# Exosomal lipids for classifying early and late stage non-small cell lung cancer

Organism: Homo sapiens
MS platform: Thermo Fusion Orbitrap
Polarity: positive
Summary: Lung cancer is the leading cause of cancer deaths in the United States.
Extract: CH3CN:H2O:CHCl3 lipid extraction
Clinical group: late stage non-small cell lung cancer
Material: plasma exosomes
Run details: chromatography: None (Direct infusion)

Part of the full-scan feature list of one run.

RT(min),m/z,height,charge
4.67,209.117,9.6e5,-
4.67,302.269,9.4e5,-
4.67,255.159,8.1e5,-
4.67,249.185,7.5e5,-
4.67,180.138,7.3e5,-
4.67,283.190,6.0e5,-
4.67,205.159,5.9e5,-
4.67,236.177,5.6e5,-
4.67,333.204,5.5e5,-
4.67,217.159,5.1e5,-
4.67,277.216,4.8e5,-
4.67,223.133,4.5e5,-
4.67,253.180,4.4e5,-
4.67,220.182,4.3e5,-
4.67,642.618,4.2e5,-
4.67,209.154,4.2e5,-
4.67,207.174,4.0e5,-
4.67,291.195,4.0e5,-
4.67,239.128,3.8e5,-
4.67,256.263,3.7e5,-
4.67,225.112,3.3e5,-
4.67,240.232,3.3e5,-
4.67,248.164,3.1e5,-
4.67,241.143,3.0e5,-
4.67,251.164,3.0e5,-
4.67,271.154,2.9e5,-
4.67,342.264,2.7e5,-
4.67,237.148,2.7e5,-
4.67,740.464,2.6e5,-
4.67,328.248,2.6e5,-
4.67,692.480,2.6e5,-
4.67,225.149,2.6e5,-
4.67,934.741,2.5e5,-
4.67,505.425,2.4e5,-
4.67,267.195,2.4e5,-
4.67,299.269,2.4e5,-
4.67,396.332,2.4e5,-
4.67,806.585,2.3e5,-
4.67,331.224,2.3e5,-
4.67,269.175,2.2e5,-
4.67,453.369,2.2e5,-
4.67,564.447,2.1e5,-
4.67,314.269,2.0e5,-
4.75,203.086,8.2e5,-
4.94,200.062,1.7e3,-
4.94,202.073,8.6e2,-
4.94,770.830,3.6e2,-
5.04,205.097,1.9e3,-
5.04,178.078,8.0e2,-
5.04,342.632,5.3e2,-
5.04,190.078,3.9e2,-
5.14,1204.565,1.1e3,-
5.14,1204.876,1.1e3,-
5.14,202.073,8.1e2,-
5.14,202.108,4.4e2,-
5.14,202.069,4.2e2,-
5.24,202.078,7.9e5,1
5.24,216.076,4.5e2,-
5.33,202.078,7.8e5,1
5.33,1204.758,8.3e2,-
5.33,218.073,7.3e2,-
5.33,201.065,6.5e2,-
5.33,201.640,4.5e2,-
5.33,206.105,3.8e2,-
5.43,201.070,2.7e3,1
5.43,192.093,1.5e3,-
5.43,1204.716,1.2e3,-
5.43,190.073,9.1e2,-
5.43,1204.892,7.4e2,-
5.43,951.891,6.9e2,-
5.43,1204.838,5.4e2,-
5.43,202.085,4.9e2,-
5.43,191.086,3.4e2,-
5.43,202.067,2.9e2,-
5.43,198.046,2.8e2,-
5.43,951.999,2.8e2,-
5.43,187.054,2.1e2,-
5.53,203.085,7.4e4,1
5.53,204.093,1.1e4,-
5.53,215.073,2.7e3,-
5.53,200.062,1.4e3,-
5.53,342.680,7.5e2,-
5.53,1204.855,6.8e2,-
5.53,202.082,6.2e2,-
5.53,771.029,5.5e2,-
5.53,456.231,4.9e2,-
5.53,181.089,2.7e2,-
5.63,202.080,1.4e3,-
5.73,202.078,7.8e5,-
5.73,203.085,7.6e4,1
5.73,214.065,1.5e3,-
5.73,190.065,1.3e3,-
5.73,216.081,1.0e3,-
5.73,165.070,3.9e2,-
5.73,199.054,2.5e2,-
5.82,189.070,5.5e3,-
5.82,205.101,1.4e3,-
5.82,1204.727,1.0e3,-
5.82,202.084,4.4e2,-
5.92,206.109,8.4e2,-
6.31,529.462,7.7e6,1
6.31,578.514,4.0e6,1
6.31,590.426,2.0e6,1
6.31,473.399,1.9e6,1
6.31,634.453,1.8e6,1
6.31,678.479,1.8e6,1
6.31,546.400,1.7e6,1
6.31,564.499,1.6e6,1
6.31,569.454,1.5e6,1
6.31,583.470,1.4e6,1
6.31,722.505,1.4e6,1
6.31,353.136,1.3e6,1
6.31,502.374,1.2e6,1
6.31,606.546,1.1e6,1
6.31,516.302,1.1e6,-
6.31,560.328,1.0e6,1
6.31,766.531,1.0e6,1
6.31,472.275,9.8e5,-
6.31,876.800,9.6e5,-
6.31,389.257,8.8e5,-
6.31,458.348,8.7e5,1
6.31,505.425,7.6e5,-
6.31,428.249,7.5e5,-
6.31,604.354,7.4e5,-
6.31,810.557,7.4e5,1
6.31,419.316,7.0e5,1
6.31,533.456,6.9e5,-
6.31,648.380,5.7e5,-
6.31,291.195,5.6e5,-
6.31,608.473,5.4e5,-
6.31,282.279,5.2e5,-
6.31,652.499,5.2e5,-
6.31,384.217,5.1e5,-
6.31,491.409,3.9e5,-
6.31,611.501,3.8e5,-
6.31,384.223,3.7e5,-
6.31,696.526,3.7e5,-
6.31,300.253,3.6e5,-
6.31,692.406,3.4e5,-
6.31,564.447,3.3e5,-
6.31,402.227,3.1e5,-
6.31,476.395,3.0e5,-
6.31,388.342,2.9e5,-
6.31,414.321,2.9e5,-
6.31,520.421,2.8e5,-
6.31,427.378,2.7e5,-
6.31,592.530,2.7e5,-
6.31,1055.900,2.6e5,-
6.31,203.107,2.6e5,-
6.31,253.180,2.4e5,-
6.31,444.405,2.3e5,-
6.31,670.510,2.1e5,-
6.31,654.515,2.1e5,-
6.31,736.521,2.0e5,-
6.31,736.433,2.0e5,-
6.31,399.251,1.9e5,-
6.31,1054.297,1.8e5,-
6.31,392.288,1.8e5,-
6.31,682.546,1.7e5,-
6.31,340.197,1.5e5,-
6.31,604.442,1.5e5,-
6.31,732.374,1.3e5,-
6.39,850.785,4.8e5,-
6.39,371.146,4.3e5,-
6.39,549.507,4.2e5,-
6.39,902.816,4.1e5,-
6.39,275.162,3.8e5,-
6.39,854.584,3.2e5,-
6.39,413.266,1.7e5,-
6.39,441.298,1.7e5,-
6.39,698.541,1.7e5,-
6.39,683.283,1.6e5,-
6.39,898.610,1.5e5,-
6.39,980.278,1.5e5,-
6.39,448.350,1.5e5,-
6.39,374.061,1.4e5,-
6.39,696.438,1.4e5,-
6.39,482.530,1.4e5,-
6.39,389.113,1.3e5,-
6.48,812.616,3.0e5,-
6.48,1204.401,1.9e5,-
6.48,537.165,1.5e5,-
6.48,286.238,1.5e5,-
6.48,238.144,1.5e5,-
6.48,251.164,1.4e5,-
6.48,193.159,1.3e5,-
6.48,214.123,1.3e5,-
6.48,735.573,1.3e5,-
6.48,528.393,1.2e5,-
6.48,609.389,1.2e5,-
6.48,469.329,1.2e5,-
6.48,1202.334,1.2e5,-
6.48,242.284,1.1e5,-
6.57,503.325,4.1e5,-
6.57,1204.317,2.2e5,-
6.57,651.434,1.2e5,-
6.66,786.601,2.5e6,-
6.66,902.817,4.7e5,-
6.66,362.759,1.5e5,-
6.75,1204.332,2.2e5,-
